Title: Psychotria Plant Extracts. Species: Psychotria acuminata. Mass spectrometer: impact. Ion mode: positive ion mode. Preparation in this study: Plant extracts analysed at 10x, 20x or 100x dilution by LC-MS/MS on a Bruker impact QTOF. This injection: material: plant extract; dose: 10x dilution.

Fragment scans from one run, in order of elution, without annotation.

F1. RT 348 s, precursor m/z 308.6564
mz | Rel. Int.
--- | ---
143.0721 | 539
144.0788 | 348
154.0754 | 222
156.0781 | 413
164.0689 | 748
165.0774 | 350
204.0773 | 260
205.0885 | 321
207.0918 | 215
215.1045 | 314
218.0841 | 209
219.0917 | 406
247.1227 | 355
275.1223 | 431
277.0995 | 350
279.1104 | 238
291.1136 | 474
307.1439 | 999

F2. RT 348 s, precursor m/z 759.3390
mz | Rel. Int.
--- | ---
141.0546 | 862
142.0559 | 62
179.0692 | 75
208.0962 | 70
211.0970 | 999
212.1001 | 145
240.1214 | 125
289.0644 | 59
307.0688 | 226
321.0853 | 111
387.1923 | 73
527.2391 | 76
533.1277 | 136
551.1375 | 281
552.1503 | 104
569.1559 | 143
743.2021 | 170
759.3334 | 213

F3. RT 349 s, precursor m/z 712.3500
mz | Rel. Int.
--- | ---
164.0698 | 42
196.1008 | 27
222.1136 | 66
236.0894 | 32
240.0855 | 96
252.0877 | 47
254.1021 | 108
255.1081 | 29
279.0988 | 48
280.0992 | 41
284.1130 | 999
285.1176 | 147
286.1194 | 53
294.0976 | 37
295.1028 | 35
308.1119 | 25
309.1144 | 29
712.3473 | 29

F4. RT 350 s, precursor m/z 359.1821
mz | Rel. Int.
--- | ---
114.1012 | 152
114.1268 | 100
138.0548 | 129
139.0398 | 128
143.0722 | 313
144.0804 | 999
156.0807 | 106
167.0717 | 148
168.0842 | 105
170.0967 | 352
171.1023 | 116
178.0873 | 104
208.1003 | 131
209.1030 | 149
221.1086 | 159
235.1222 | 94
249.1379 | 124
279.1194 | 98

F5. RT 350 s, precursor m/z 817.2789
mz | Rel. Int.
--- | ---
209.0708 | 57
303.1128 | 27
331.1068 | 49
336.1231 | 46
345.1238 | 51
359.1022 | 62
363.1348 | 272
364.1369 | 57
377.1136 | 66
381.1452 | 485
382.1476 | 94
391.1292 | 173
392.1321 | 51
395.1238 | 34
409.1408 | 999
409.8059 | 23
410.1437 | 474
411.1451 | 59

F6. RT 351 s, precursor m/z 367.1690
mz | Rel. Int.
--- | ---
115.0575 | 187
139.0376 | 204
144.0806 | 789
145.0822 | 149
154.0660 | 262
155.0722 | 245
156.0784 | 275
168.0802 | 363
170.0965 | 700
182.0849 | 256
209.1040 | 155
221.1068 | 775
222.1001 | 257
223.1234 | 270
235.0867 | 280
263.0831 | 307
265.1339 | 999
367.1641 | 260

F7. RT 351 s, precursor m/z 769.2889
mz | Rel. Int.
--- | ---
141.0548 | 894
151.0758 | 49
165.0551 | 76
179.0701 | 134
180.1010 | 84
194.1167 | 52
208.0960 | 74
211.0965 | 999
212.1007 | 84
222.1125 | 96
240.1230 | 210
254.1340 | 56
359.1027 | 51
377.1127 | 56
391.1262 | 131
392.1335 | 57
409.1421 | 157
541.2532 | 87

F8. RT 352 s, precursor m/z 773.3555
mz | Rel. Int.
--- | ---
141.0553 | 804
142.0584 | 74
151.0762 | 47
165.0554 | 92
179.0706 | 91
208.0964 | 58
211.0963 | 999
212.0989 | 123
222.1131 | 73
240.1232 | 230
241.1264 | 37
254.1357 | 68
365.1451 | 34
367.1609 | 61
373.1497 | 47
401.2014 | 46
409.1353 | 41
773.3470 | 155

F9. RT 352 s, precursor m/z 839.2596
mz | Rel. Int.
--- | ---
208.0966 | 77
236.0921 | 28
266.1032 | 22
280.0813 | 174
281.0848 | 28
281.1117 | 26
292.1647 | 40
293.1135 | 59
336.1555 | 52
361.0792 | 35
387.1290 | 105
388.1320 | 40
409.1365 | 53
410.1403 | 24
431.1201 | 999
432.1222 | 263
433.1253 | 49
434.1687 | 23

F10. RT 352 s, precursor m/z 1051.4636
mz | Rel. Int.
--- | ---
109.0660 | 37
141.0554 | 80
151.0755 | 49
179.0698 | 80
183.1016 | 46
193.0864 | 99
211.0955 | 84
212.0952 | 38
225.1109 | 37
281.1647 | 46
401.2048 | 59
409.1337 | 48
466.2054 | 40
611.2948 | 169
612.3016 | 117
643.3211 | 999
644.3212 | 396
645.3207 | 105

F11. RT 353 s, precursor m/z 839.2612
mz | Rel. Int.
--- | ---
164.0715 | 34
208.0958 | 44
266.1020 | 45
280.0799 | 112
280.1167 | 80
281.0872 | 37
292.1647 | 76
293.1123 | 113
309.1407 | 47
336.1514 | 71
381.1433 | 29
387.1324 | 100
399.0906 | 29
409.1392 | 89
410.1436 | 28
431.1208 | 999
432.1242 | 238
433.1291 | 42

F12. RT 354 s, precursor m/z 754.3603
mz | Rel. Int.
--- | ---
164.0709 | 61
166.0851 | 55
180.1015 | 24
196.0972 | 241
197.0999 | 25
208.0962 | 40
240.1222 | 45
296.1135 | 30
322.1452 | 24
326.1241 | 999
327.1269 | 156
328.1281 | 44
347.1369 | 40
391.1273 | 21
754.3527 | 31

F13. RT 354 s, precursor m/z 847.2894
mz | Rel. Int.
--- | ---
164.0705 | 47
289.0592 | 64
294.0978 | 214
359.0979 | 49
363.1325 | 69
381.1471 | 72
389.1127 | 144
391.1286 | 87
393.1418 | 128
407.1224 | 115
409.1400 | 334
410.1418 | 67
411.1537 | 146
421.1380 | 308
422.1417 | 87
439.1496 | 999
440.1534 | 259
441.1581 | 74

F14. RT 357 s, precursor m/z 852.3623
mz | Rel. Int.
--- | ---
141.0565 | 41
164.0716 | 273
180.1039 | 66
208.0960 | 43
240.1206 | 128
250.1067 | 98
252.1205 | 53
294.0973 | 999
295.0991 | 178
296.1136 | 81
307.1468 | 46
308.1079 | 36
409.1368 | 50
410.1335 | 67
439.1472 | 44
440.1524 | 39
808.3554 | 34
809.3701 | 39

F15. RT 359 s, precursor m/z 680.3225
mz | Rel. Int.
--- | ---
164.0712 | 59
190.0854 | 162
222.0760 | 245
240.0869 | 96
252.0869 | 999
253.0904 | 130
254.1008 | 352
266.1018 | 126
280.1154 | 106
281.1283 | 67
284.1135 | 207
285.1153 | 61
309.1454 | 73
323.1580 | 63
353.1850 | 224
354.1884 | 94
515.2364 | 115
516.2423 | 109

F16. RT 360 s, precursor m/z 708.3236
mz | Rel. Int.
--- | ---
164.0708 | 453
182.0821 | 109
196.0975 | 168
235.1075 | 257
236.0933 | 113
237.1228 | 100
262.0715 | 112
267.1332 | 156
279.0988 | 859
280.0822 | 999
281.0863 | 158
284.1133 | 199
293.1136 | 99
294.0979 | 610
308.1133 | 135
311.1241 | 540
312.1088 | 535
337.1409 | 135

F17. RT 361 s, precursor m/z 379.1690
mz | Rel. Int.
--- | ---
109.0653 | 119
137.0618 | 122
143.0851 | 172
154.0645 | 179
155.0722 | 318
165.0545 | 507
168.0811 | 179
169.0877 | 107
170.0969 | 999
171.0996 | 187
178.0857 | 117
182.0840 | 394
210.1118 | 173
223.1251 | 107
245.1069 | 104
315.1124 | 133
347.1373 | 168
379.1634 | 277

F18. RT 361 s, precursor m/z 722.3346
mz | Rel. Int.
--- | ---
164.0709 | 494
166.0869 | 104
178.0858 | 125
179.0698 | 89
196.0962 | 94
222.1138 | 64
254.1394 | 98
293.1118 | 77
294.0972 | 999
295.0989 | 172
296.1115 | 137
298.0914 | 135
308.1133 | 385
309.1132 | 71
325.1389 | 91
326.1225 | 392
351.1557 | 282
352.1610 | 74

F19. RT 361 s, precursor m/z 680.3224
mz | Rel. Int.
--- | ---
190.0847 | 98
222.0748 | 189
236.0911 | 99
240.0874 | 113
247.1249 | 188
248.1306 | 121
252.0878 | 999
253.0884 | 122
254.1017 | 492
266.1015 | 565
284.1125 | 453
285.1156 | 95
309.1460 | 321
341.1562 | 120
353.1849 | 235
354.1892 | 96
515.2365 | 227
516.2430 | 83

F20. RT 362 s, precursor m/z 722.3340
mz | Rel. Int.
--- | ---
130.0504 | 24
164.0715 | 412
165.0743 | 30
166.0844 | 22
178.0858 | 28
196.0968 | 52
254.1392 | 26
293.1137 | 27
294.0980 | 999
295.1006 | 125
296.1103 | 55
298.0911 | 34
298.1255 | 40
308.1144 | 111
309.1178 | 33
326.1235 | 139
351.1548 | 131
352.1581 | 26

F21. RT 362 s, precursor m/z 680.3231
mz | Rel. Int.
--- | ---
190.0848 | 196
204.0671 | 141
204.1050 | 133
222.0744 | 268
222.1120 | 123
247.1247 | 389
248.1289 | 232
252.0859 | 999
254.1027 | 806
261.1397 | 151
265.1542 | 147
266.1028 | 803
280.1148 | 141
284.1136 | 833
309.1443 | 500
459.1898 | 129
495.2534 | 202
579.2779 | 174

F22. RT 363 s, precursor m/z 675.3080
mz | Rel. Int.
--- | ---
164.0709 | 337
178.0863 | 305
221.0914 | 153
223.1071 | 175
235.1072 | 374
240.1236 | 163
249.1229 | 326
252.0853 | 140
272.1495 | 208
275.1020 | 157
276.0870 | 184
279.0977 | 999
280.1005 | 171
281.1140 | 199
292.1659 | 475
293.1126 | 898
294.1109 | 151
336.1550 | 524

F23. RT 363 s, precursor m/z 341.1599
mz | Rel. Int.
--- | ---
144.0806 | 332
156.0805 | 215
168.0807 | 95
209.1092 | 108
220.0961 | 113
221.1097 | 194
235.1216 | 128
247.1227 | 401
248.1263 | 121
249.1382 | 129
250.1454 | 194
259.1223 | 126
271.1247 | 129
273.1385 | 999
274.1451 | 425
315.1090 | 124
325.1440 | 113
331.1373 | 150

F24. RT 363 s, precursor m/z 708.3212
mz | Rel. Int.
--- | ---
164.0718 | 167
166.0863 | 64
178.0875 | 89
235.1066 | 72
249.1218 | 109
279.0974 | 291
280.0823 | 999
281.0833 | 166
282.0964 | 61
284.1118 | 131
292.1629 | 101
293.1124 | 243
294.1001 | 166
308.1141 | 138
312.1071 | 122
336.1555 | 206
337.1438 | 57
351.1559 | 88

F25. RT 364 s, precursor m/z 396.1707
mz | Rel. Int.
--- | ---
117.0672 | 47
139.0414 | 57
143.0747 | 105
144.0810 | 999
145.0846 | 147
164.0697 | 47
170.0952 | 48
180.0671 | 96
181.0762 | 96
182.0813 | 91
218.0854 | 82
226.0744 | 95
227.0795 | 68
228.0847 | 53
235.0863 | 47
258.1076 | 76
393.1328 | 60
394.1395 | 98

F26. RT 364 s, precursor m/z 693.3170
mz | Rel. Int.
--- | ---
163.0386 | 429
164.0708 | 206
178.0863 | 291
208.0979 | 165
222.0780 | 306
223.1080 | 159
240.1227 | 142
249.1232 | 297
251.0937 | 132
266.1026 | 504
276.0876 | 156
292.1659 | 294
293.1136 | 999
294.1014 | 300
311.1241 | 161
334.1430 | 144
336.1542 | 714
352.1534 | 291

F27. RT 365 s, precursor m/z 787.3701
mz | Rel. Int.
--- | ---
165.0591 | 284
251.0956 | 289
254.1333 | 719
266.0988 | 259
282.1123 | 248
289.0601 | 499
293.1225 | 280
314.1382 | 269
345.1172 | 261
347.1370 | 999
348.1414 | 318
352.1599 | 481
384.1733 | 269
515.2275 | 250
546.2314 | 507
547.2377 | 346
555.2642 | 327
785.2683 | 407

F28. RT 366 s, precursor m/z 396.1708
mz | Rel. Int.
--- | ---
115.0555 | 188
143.0770 | 176
144.0810 | 999
165.0524 | 127
168.0777 | 134
170.0967 | 135
181.0777 | 153
197.0854 | 150
209.0736 | 147
235.0912 | 163
239.1160 | 284
245.1098 | 246
263.0819 | 132
277.0888 | 126
287.1003 | 207
289.0619 | 188
291.1108 | 126
321.1244 | 132

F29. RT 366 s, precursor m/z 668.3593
mz | Rel. Int.
--- | ---
196.0978 | 62
204.0999 | 26
208.0959 | 61
210.1133 | 72
236.0921 | 29
240.0838 | 27
240.1226 | 999
241.1252 | 171
247.1439 | 61
251.1530 | 65
252.0874 | 26
254.1022 | 33
265.1550 | 32
266.1020 | 212
267.1061 | 35
270.0999 | 40
309.1439 | 117
310.1438 | 33

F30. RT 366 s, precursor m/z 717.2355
mz | Rel. Int.
--- | ---
147.0439 | 367
164.0701 | 469
165.0551 | 120
289.0591 | 126
294.0968 | 999
296.1057 | 134
308.1121 | 459
326.1216 | 294
331.1089 | 158
351.1532 | 407
359.1036 | 187
363.1334 | 121
377.1100 | 476
378.1168 | 169
391.1275 | 654
392.1361 | 244
409.1381 | 555
410.1434 | 216

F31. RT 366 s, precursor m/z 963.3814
mz | Rel. Int.
--- | ---
138.0501 | 107
141.0564 | 102
179.0719 | 309
180.1016 | 113
190.0831 | 135
208.0963 | 338
222.1114 | 454
223.1171 | 131
240.1222 | 614
241.1254 | 223
254.1373 | 999
255.1409 | 350
258.1366 | 110
272.1479 | 202
592.1971 | 119
606.2086 | 150
692.2394 | 165
963.3749 | 247

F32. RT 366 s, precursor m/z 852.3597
mz | Rel. Int.
--- | ---
156.0794 | 114
164.0698 | 120
178.0843 | 323
199.1275 | 102
208.0955 | 92
221.1315 | 191
223.1427 | 378
294.0975 | 217
307.1656 | 374
308.1123 | 999
308.1691 | 113
309.1164 | 97
338.1305 | 98
351.1551 | 600
381.1862 | 102
412.1846 | 89
431.1184 | 102
544.2418 | 92

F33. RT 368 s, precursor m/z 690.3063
mz | Rel. Int.
--- | ---
164.0701 | 174
166.0855 | 162
178.0863 | 484
208.0972 | 237
240.1236 | 219
249.1236 | 365
266.1006 | 263
276.0863 | 191
292.1647 | 251
293.1134 | 917
294.0993 | 406
296.1112 | 177
297.1104 | 186
308.1138 | 488
311.1233 | 175
336.1552 | 999
337.1544 | 167
351.1552 | 241

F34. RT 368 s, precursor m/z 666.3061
mz | Rel. Int.
--- | ---
166.0866 | 79
196.0963 | 64
208.0981 | 120
210.1113 | 57
236.0916 | 179
240.1236 | 999
241.1255 | 136
247.1467 | 80
250.1061 | 116
251.1547 | 75
254.1022 | 109
266.1022 | 642
267.1050 | 86
268.1179 | 75
270.0971 | 54
284.1135 | 73
309.1437 | 232
310.1450 | 71

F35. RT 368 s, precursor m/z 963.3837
mz | Rel. Int.
--- | ---
138.0583 | 132
158.1040 | 124
179.0692 | 421
208.0954 | 372
222.1141 | 393
224.1250 | 161
240.1248 | 656
241.1248 | 176
254.1370 | 999
255.1432 | 162
272.1469 | 260
369.1180 | 117
382.1276 | 100
592.2021 | 109
606.2179 | 152
692.2321 | 259
945.3656 | 103
963.3701 | 269

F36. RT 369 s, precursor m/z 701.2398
mz | Rel. Int.
--- | ---
131.0507 | 209
135.0449 | 324
144.0810 | 99
165.0553 | 200
181.0769 | 104
209.0712 | 124
289.0616 | 182
307.0705 | 110
321.0881 | 122
339.0981 | 119
359.1031 | 420
360.1077 | 100
363.1343 | 224
377.1129 | 520
391.1288 | 872
392.1333 | 139
409.1399 | 999
410.1410 | 200

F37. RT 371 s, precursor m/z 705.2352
mz | Rel. Int.
--- | ---
164.0710 | 299
178.0876 | 160
235.1081 | 263
237.1234 | 100
262.0722 | 90
279.0981 | 709
280.0829 | 999
281.0866 | 99
281.1129 | 85
292.1658 | 101
293.1139 | 176
294.0991 | 176
308.1123 | 293
312.1089 | 170
336.1570 | 127
337.1404 | 97
351.1566 | 189
391.1275 | 80

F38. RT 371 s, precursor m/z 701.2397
mz | Rel. Int.
--- | ---
131.0498 | 279
135.0448 | 234
144.0823 | 300
165.0565 | 330
266.0947 | 160
268.1182 | 333
289.0608 | 214
307.1466 | 281
308.1151 | 167
321.0815 | 207
359.1022 | 255
377.1116 | 625
378.1102 | 305
391.1284 | 999
392.1332 | 420
409.1378 | 832
410.1497 | 230
701.2323 | 264

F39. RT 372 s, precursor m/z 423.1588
mz | Rel. Int.
--- | ---
144.0812 | 282
165.0556 | 468
180.0683 | 577
181.0755 | 449
226.0736 | 310
245.1042 | 290
269.1043 | 290
285.1014 | 400
289.0607 | 869
289.0962 | 769
295.0884 | 282
313.0979 | 432
321.0871 | 455
331.1075 | 536
359.1027 | 566
363.1304 | 297
391.1276 | 999
405.1469 | 512

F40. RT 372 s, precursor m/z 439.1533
mz | Rel. Int.
--- | ---
165.0572 | 683
166.0585 | 223
180.0680 | 441
181.0718 | 321
199.0854 | 222
259.0897 | 218
263.0807 | 310
289.0617 | 999
290.0628 | 270
291.0722 | 230
301.0946 | 211
313.0970 | 226
317.1239 | 249
321.0881 | 272
329.0953 | 215
347.1047 | 199
389.1144 | 402
421.1417 | 319

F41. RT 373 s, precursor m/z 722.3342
mz | Rel. Int.
--- | ---
131.0355 | 22
164.0709 | 514
165.0732 | 35
166.0860 | 50
178.0863 | 65
196.0974 | 110
293.1138 | 26
294.0974 | 999
295.1009 | 143
296.1107 | 120
298.1272 | 53
307.1643 | 25
308.1123 | 243
309.1155 | 28
326.1229 | 578
327.1266 | 120
351.1549 | 203
352.1585 | 35

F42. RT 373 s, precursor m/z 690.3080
mz | Rel. Int.
--- | ---
164.0703 | 223
166.0869 | 203
178.0863 | 495
208.0968 | 100
223.1429 | 101
266.1023 | 126
292.1660 | 106
293.1124 | 343
294.0976 | 718
296.1122 | 347
297.1098 | 144
307.1630 | 117
308.1130 | 999
309.1165 | 194
336.1542 | 215
337.1424 | 156
351.1540 | 577
352.1568 | 189

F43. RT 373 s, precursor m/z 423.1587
mz | Rel. Int.
--- | ---
180.0678 | 388
181.0759 | 674
226.0746 | 416
232.0983 | 293
245.1073 | 307
257.1079 | 284
261.0628 | 247
289.0615 | 999
289.0955 | 347
290.1053 | 238
313.0969 | 428
331.1078 | 249
341.0944 | 293
345.1227 | 244
359.0993 | 392
377.1072 | 300
391.1331 | 600
405.1424 | 224

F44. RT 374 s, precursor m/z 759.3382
mz | Rel. Int.
--- | ---
165.0551 | 66
179.0700 | 310
180.1014 | 711
181.1048 | 104
190.0825 | 53
208.0972 | 443
209.0995 | 65
212.1273 | 80
222.1106 | 135
226.1072 | 95
240.1237 | 999
241.1246 | 147
340.1538 | 80
352.1566 | 83
358.1603 | 69
370.1633 | 72
402.1732 | 110
759.3332 | 117

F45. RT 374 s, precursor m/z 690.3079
mz | Rel. Int.
--- | ---
152.0712 | 83
164.0707 | 379
166.0855 | 96
178.0862 | 338
208.0970 | 60
223.1438 | 136
266.1026 | 108
293.1122 | 149
294.0971 | 999
295.1002 | 144
296.1124 | 214
307.1629 | 167
308.1128 | 737
309.1163 | 154
336.1556 | 158
337.1405 | 97
351.1545 | 420
352.1563 | 108

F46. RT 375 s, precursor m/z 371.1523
mz | Rel. Int.
--- | ---
168.0782 | 255
182.0831 | 407
206.0859 | 304
207.0917 | 268
219.0917 | 728
220.0966 | 483
232.0976 | 999
233.1064 | 778
235.0848 | 520
245.1047 | 527
246.1114 | 630
247.1218 | 474
257.1056 | 314
261.0640 | 310
263.0809 | 458
271.1197 | 260
273.0998 | 310
274.1064 | 260

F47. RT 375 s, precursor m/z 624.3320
mz | Rel. Int.
--- | ---
144.0797 | 93
166.0857 | 254
179.0695 | 228
196.0962 | 999
197.0981 | 148
222.0732 | 74
222.1118 | 159
229.1089 | 76
240.1218 | 112
254.1367 | 189
322.1417 | 87
352.1543 | 77
401.2062 | 87
465.2026 | 73
603.2305 | 163
604.2358 | 111
621.2417 | 309
622.2470 | 226

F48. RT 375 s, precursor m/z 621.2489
mz | Rel. Int.
--- | ---
164.0714 | 63
166.0863 | 241
179.0681 | 78
196.0968 | 979
197.0985 | 72
222.1112 | 169
254.1359 | 151
265.0973 | 85
340.1547 | 59
401.2037 | 153
465.1991 | 105
515.2184 | 121
516.2165 | 61
545.1888 | 72
589.2106 | 67
603.2317 | 358
604.2291 | 152
621.2440 | 999

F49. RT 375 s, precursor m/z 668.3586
mz | Rel. Int.
--- | ---
164.0699 | 40
166.0894 | 48
196.0958 | 104
208.0966 | 48
210.1084 | 63
236.0913 | 129
237.0929 | 87
240.0883 | 39
240.1229 | 999
241.1254 | 113
247.1458 | 50
254.1020 | 41
266.1021 | 453
267.1042 | 82
270.0955 | 87
284.1132 | 106
309.1452 | 166
310.1452 | 65

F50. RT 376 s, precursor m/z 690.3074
mz | Rel. Int.
--- | ---
164.0714 | 219
166.0866 | 75
178.0865 | 319
223.1443 | 187
266.1008 | 81
293.1129 | 131
294.0972 | 602
295.0985 | 79
296.1116 | 134
307.1641 | 179
308.1131 | 999
309.1162 | 157
336.1557 | 87
337.1408 | 112
351.1548 | 472
352.1566 | 148
391.1277 | 89
409.1387 | 81

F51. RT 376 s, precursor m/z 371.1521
mz | Rel. Int.
--- | ---
144.0814 | 456
182.0832 | 799
219.0907 | 888
220.0985 | 474
232.1004 | 999
233.1056 | 572
235.0831 | 464
245.1069 | 907
246.1144 | 661
247.1216 | 936
257.1052 | 540
258.1140 | 546
261.1374 | 451
263.0822 | 432
271.1163 | 453
273.0992 | 430
320.1284 | 456
348.1408 | 414

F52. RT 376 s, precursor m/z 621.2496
mz | Rel. Int.
--- | ---
164.0699 | 99
166.0877 | 246
179.0708 | 115
196.0966 | 999
197.1003 | 165
208.0963 | 150
222.0782 | 110
222.1139 | 183
236.0938 | 106
254.0996 | 166
254.1379 | 273
265.1533 | 224
384.1795 | 130
465.1954 | 163
545.1899 | 135
603.2291 | 134
604.2278 | 120
621.2423 | 465

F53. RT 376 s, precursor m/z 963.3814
mz | Rel. Int.
--- | ---
138.0528 | 126
141.0549 | 124
179.0702 | 433
194.1160 | 108
208.0960 | 725
211.0949 | 338
222.1125 | 293
223.1168 | 107
240.1230 | 999
241.1248 | 123
254.1393 | 882
255.1414 | 138
272.1481 | 285
400.1356 | 133
592.2021 | 132
606.2180 | 132
692.2332 | 167
963.3787 | 353

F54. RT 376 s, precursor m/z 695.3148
mz | Rel. Int.
--- | ---
178.0872 | 129
222.0756 | 57
236.0944 | 43
238.1072 | 70
266.1025 | 102
268.1179 | 999
269.1209 | 114
279.0977 | 98
292.1647 | 46
293.1133 | 105
294.0973 | 547
295.1003 | 107
296.1064 | 43
298.0907 | 47
312.1074 | 81
336.1537 | 87
337.1401 | 340
338.1430 | 65

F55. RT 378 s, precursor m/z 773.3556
mz | Rel. Int.
--- | ---
179.0704 | 897
180.1013 | 524
181.0888 | 117
194.1167 | 204
208.0974 | 477
211.0944 | 349
212.1269 | 104
222.1126 | 549
223.1146 | 130
236.0911 | 126
240.1226 | 551
241.1233 | 180
250.1066 | 112
254.1382 | 999
255.1429 | 167
272.1499 | 138
294.0999 | 100
322.1440 | 145

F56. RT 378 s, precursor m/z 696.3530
mz | Rel. Int.
--- | ---
164.0699 | 78
178.0858 | 150
222.0762 | 314
266.1025 | 462
267.1054 | 87
268.1181 | 985
269.1210 | 175
279.0964 | 125
282.0963 | 80
292.1653 | 84
293.1129 | 169
294.0970 | 999
295.1007 | 161
298.0904 | 129
312.1076 | 183
336.1540 | 146
337.1396 | 410
338.1429 | 114

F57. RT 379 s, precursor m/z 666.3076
mz | Rel. Int.
--- | ---
196.0983 | 103
236.0919 | 999
237.0950 | 179
238.1066 | 142
240.1223 | 279
247.1438 | 147
250.1068 | 268
252.0875 | 160
254.1033 | 112
265.1555 | 110
266.1017 | 936
267.1057 | 203
268.1156 | 232
270.0972 | 213
284.1090 | 196
293.1479 | 121
309.1430 | 506
310.1471 | 161

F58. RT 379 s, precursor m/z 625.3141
mz | Rel. Int.
--- | ---
141.0553 | 175
166.0856 | 151
170.0958 | 238
179.0696 | 999
194.1166 | 134
196.0964 | 828
208.0955 | 361
211.0968 | 303
222.1122 | 728
223.1141 | 136
229.1067 | 625
240.1217 | 568
254.1376 | 757
258.1346 | 137
272.1458 | 129
322.1423 | 147
340.1522 | 129
352.1517 | 196

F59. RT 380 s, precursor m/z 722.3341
mz | Rel. Int.
--- | ---
164.0710 | 302
165.0741 | 34
166.0855 | 67
170.0978 | 30
178.0861 | 90
221.1274 | 44
254.1387 | 40
293.1111 | 34
294.0971 | 999
295.1005 | 146
296.1103 | 74
308.1138 | 132
309.1135 | 40
322.1288 | 36
336.1552 | 62
350.1693 | 30
351.1562 | 138
352.1573 | 40

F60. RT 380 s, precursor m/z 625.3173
mz | Rel. Int.
--- | ---
144.0803 | 157
147.0458 | 136
165.0535 | 171
166.0862 | 143
167.0692 | 134
170.0957 | 117
179.0697 | 999
196.0961 | 926
208.0971 | 323
211.0960 | 276
222.0740 | 116
222.1124 | 504
229.1051 | 456
240.1227 | 450
254.1374 | 681
322.1437 | 118
352.1552 | 125
401.2064 | 166

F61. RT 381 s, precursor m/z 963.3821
mz | Rel. Int.
--- | ---
179.0696 | 429
180.1022 | 86
187.0351 | 87
208.0956 | 726
209.1012 | 82
211.0950 | 219
222.1136 | 485
240.1226 | 999
241.1258 | 186
254.1386 | 571
255.1424 | 134
258.1342 | 106
272.1447 | 89
293.0750 | 89
340.1518 | 77
482.1632 | 97
606.2117 | 91
963.3793 | 145

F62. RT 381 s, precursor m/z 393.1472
mz | Rel. Int.
--- | ---
144.0802 | 155
146.0634 | 156
147.0410 | 91
188.0699 | 94
217.0849 | 92
219.0938 | 104
221.1040 | 176
233.1100 | 134
234.1155 | 198
247.1229 | 359
249.1378 | 397
259.1258 | 148
265.1346 | 139
275.1180 | 120
289.0990 | 91
293.1270 | 999
294.1339 | 160
375.1351 | 103

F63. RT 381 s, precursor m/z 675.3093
mz | Rel. Int.
--- | ---
164.0707 | 496
178.0860 | 549
208.0972 | 381
221.0928 | 161
223.1078 | 214
235.1069 | 259
240.1215 | 217
249.1234 | 260
262.0737 | 159
272.1492 | 622
276.0867 | 169
279.0967 | 932
280.0819 | 999
292.1646 | 473
293.1122 | 705
294.0984 | 784
336.1561 | 389
337.1401 | 280

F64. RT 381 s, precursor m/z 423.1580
mz | Rel. Int.
--- | ---
165.0539 | 539
180.0727 | 359
181.0743 | 209
232.0990 | 271
243.0894 | 266
245.1095 | 248
269.1062 | 209
279.1106 | 267
285.1023 | 375
289.0967 | 774
290.1019 | 223
303.1132 | 271
313.0964 | 285
331.1094 | 288
373.1210 | 226
395.1566 | 343
405.1411 | 999
406.1485 | 305

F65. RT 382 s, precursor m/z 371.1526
mz | Rel. Int.
--- | ---
118.0658 | 215
130.0654 | 209
143.0727 | 186
144.0817 | 414
146.0609 | 248
154.0628 | 226
168.0804 | 273
169.0783 | 210
219.0863 | 235
232.0997 | 685
269.1059 | 999
270.1085 | 324
283.1233 | 194
297.1028 | 589
302.1011 | 178
357.1235 | 458
358.1306 | 162
367.1468 | 169

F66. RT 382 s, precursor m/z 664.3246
mz | Rel. Int.
--- | ---
164.0720 | 82
178.0854 | 93
192.1016 | 90
208.0959 | 101
222.0755 | 263
236.0912 | 999
237.0956 | 200
238.1086 | 140
250.1057 | 179
252.0858 | 223
266.1021 | 555
267.1032 | 113
268.1165 | 238
272.1490 | 81
280.1170 | 206
293.1499 | 133
309.1426 | 154
323.1581 | 128

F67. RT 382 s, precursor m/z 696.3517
mz | Rel. Int.
--- | ---
178.0871 | 115
222.0766 | 165
236.0925 | 61
238.1065 | 62
266.1025 | 422
267.1059 | 88
268.1178 | 999
269.1207 | 153
282.0953 | 65
293.1126 | 102
293.1519 | 82
294.0972 | 739
295.0992 | 166
298.0912 | 148
312.1060 | 126
336.1543 | 89
337.1392 | 423
338.1414 | 74

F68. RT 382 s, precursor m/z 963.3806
mz | Rel. Int.
--- | ---
144.0824 | 124
179.0718 | 287
180.1017 | 155
208.0962 | 662
211.0968 | 280
222.1118 | 309
240.1232 | 999
241.1277 | 197
242.1218 | 100
254.1379 | 417
255.1383 | 89
272.1530 | 107
400.1340 | 110
500.1645 | 82
592.1991 | 194
606.2125 | 148
693.2315 | 82
963.3685 | 191

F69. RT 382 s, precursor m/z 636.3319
mz | Rel. Int.
--- | ---
164.0723 | 199
166.0840 | 38
171.1074 | 32
196.0980 | 34
208.0964 | 999
209.0993 | 188
210.1119 | 141
211.1209 | 31
222.1110 | 159
235.1409 | 43
236.0901 | 150
240.1213 | 43
250.1042 | 48
254.1412 | 33
265.1544 | 73
279.1336 | 38
340.1515 | 32
352.1563 | 34

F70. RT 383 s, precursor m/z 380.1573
mz | Rel. Int.
--- | ---
115.0508 | 127
130.0635 | 370
143.0745 | 310
144.0812 | 999
145.0842 | 283
158.0914 | 176
170.0991 | 134
171.0925 | 126
175.1139 | 134
176.0712 | 160
180.0678 | 166
181.0719 | 170
205.0785 | 141
218.0887 | 140
261.0644 | 226
263.0832 | 159
319.1061 | 130
372.1512 | 200

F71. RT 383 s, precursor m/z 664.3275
mz | Rel. Int.
--- | ---
164.0708 | 83
166.0851 | 46
190.0862 | 45
208.0973 | 59
222.0765 | 184
236.0922 | 999
237.0946 | 164
240.1246 | 54
250.1082 | 99
252.0860 | 104
261.1611 | 47
266.1019 | 377
267.1056 | 55
268.1177 | 131
280.1195 | 88
293.1475 | 97
309.1445 | 82
323.1583 | 77

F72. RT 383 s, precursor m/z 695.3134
mz | Rel. Int.
--- | ---
178.0870 | 155
222.0775 | 63
249.1595 | 84
250.1098 | 54
266.1035 | 143
268.1186 | 411
269.1208 | 70
282.0983 | 55
293.1131 | 71
293.1502 | 75
294.0980 | 999
295.1003 | 179
296.1045 | 58
298.0920 | 246
312.1083 | 151
336.1548 | 62
337.1396 | 436
338.1431 | 89

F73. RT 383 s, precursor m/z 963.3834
mz | Rel. Int.
--- | ---
144.0810 | 132
154.0870 | 94
179.0686 | 230
181.0843 | 78
187.0370 | 77
194.1189 | 74
208.0967 | 512
211.0957 | 227
222.1115 | 317
224.1289 | 79
240.1228 | 999
241.1260 | 167
254.1382 | 596
255.1422 | 113
258.1345 | 84
272.1472 | 84
606.2202 | 94
692.2397 | 88

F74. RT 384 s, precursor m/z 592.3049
mz | Rel. Int.
--- | ---
138.0550 | 221
139.0391 | 176
164.0698 | 626
165.0700 | 195
166.0857 | 301
170.0960 | 375
178.0861 | 491
179.0695 | 362
180.1016 | 182
194.0825 | 247
196.0964 | 387
208.0972 | 871
211.0959 | 415
221.1282 | 387
222.0767 | 677
222.1130 | 207
240.1213 | 999
254.1015 | 439
